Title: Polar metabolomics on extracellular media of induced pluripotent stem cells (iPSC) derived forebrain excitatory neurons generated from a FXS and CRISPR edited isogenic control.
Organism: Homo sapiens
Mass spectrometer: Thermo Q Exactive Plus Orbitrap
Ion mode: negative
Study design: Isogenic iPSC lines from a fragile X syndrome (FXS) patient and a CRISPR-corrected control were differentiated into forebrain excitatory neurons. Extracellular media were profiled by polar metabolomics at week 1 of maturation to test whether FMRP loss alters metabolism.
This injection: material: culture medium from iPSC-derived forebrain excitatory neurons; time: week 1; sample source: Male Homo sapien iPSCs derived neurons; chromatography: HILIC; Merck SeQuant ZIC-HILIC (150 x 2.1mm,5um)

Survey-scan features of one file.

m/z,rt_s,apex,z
89.023,557,6.6e5,-
112.039,557,6.1e5,-
132.056,560,1.2e6,-
118.040,560,5.1e5,1
130.040,560,4.8e5,-
120.056,560,4.5e5,-
136.051,560,4.5e5,-
126.935,566,3.0e5,-
90.008,568,3.1e5,-
72.992,569,3.3e5,-
130.040,569,3.0e5,-
85.028,570,3.9e5,-
134.046,570,3.2e5,-
133.013,572,4.9e5,-
89.023,573,1.1e6,-
71.012,575,3.2e5,-
131.034,576,1.9e6,-
126.935,578,3.2e5,-
103.002,581,1.1e6,-
195.039,581,7.6e5,1
72.992,581,6.0e5,-
76.969,581,5.4e5,-
625.086,581,3.8e5,1
409.060,582,3.3e6,1
101.023,582,9.3e5,1
603.091,582,7.2e5,1
80.964,582,4.1e5,-
396.067,582,3.6e5,-
193.035,583,5.5e7,1
387.078,583,1.4e6,1
89.023,583,1.2e6,1
85.028,583,7.1e5,-
163.024,583,6.0e5,1
157.013,583,5.0e5,-
71.012,583,4.1e5,-
113.023,585,4.0e6,-
395.064,585,2.5e6,-
175.024,585,2.0e6,-
72.992,585,6.5e5,-
394.068,585,6.5e5,-
133.013,586,1.0e6,-
130.086,588,3.6e6,-
126.935,588,3.3e5,-
132.056,591,6.9e5,-
109.039,592,8.1e5,-
83.024,592,5.2e5,-
91.029,594,3.7e5,-
179.055,598,1.2e6,1
109.039,598,6.2e5,-
134.046,598,3.3e5,-
126.935,598,2.8e5,-
136.051,599,3.1e5,-
76.969,601,5.7e5,-
166.053,605,4.4e5,-
154.061,607,1.7e6,-
132.056,607,8.4e5,-
118.040,607,4.2e5,-
91.029,607,4.2e5,-
130.040,607,3.6e5,-
136.051,607,3.3e5,-
90.008,607,3.1e5,-
118.050,610,2.7e5,-
154.061,611,1.8e6,1
131.035,615,4.8e5,-
263.125,615,2.8e5,1
281.108,620,7.6e5,1
131.035,620,4.0e5,-
90.970,620,3.6e5,-
263.097,626,6.2e5,-
172.957,627,3.0e5,-
440.133,631,2.8e5,1
93.033,633,4.3e5,-
89.023,634,5.6e5,-
148.051,634,4.8e5,1
122.035,634,4.2e5,-
130.040,634,3.3e5,-
132.056,636,1.0e6,-
109.039,636,9.5e5,-
131.035,636,5.8e5,1
118.040,636,4.4e5,1
136.051,636,3.6e5,1
147.067,636,3.1e5,1
96.968,636,3.1e5,-
76.969,639,4.8e5,-
109.039,643,7.9e5,-
89.023,643,7.3e5,-
90.970,645,3.3e5,-
130.040,649,3.5e5,-
89.023,650,5.6e5,-
96.959,655,2.8e6,-
132.056,656,8.0e5,-
89.023,656,6.0e5,-
98.955,656,4.1e5,-
118.941,656,3.3e5,-
254.991,658,9.3e5,1
134.046,658,3.6e5,-
174.937,659,9.5e5,-
126.935,659,2.8e5,-
132.056,662,1.1e6,-
109.039,662,1.0e6,1
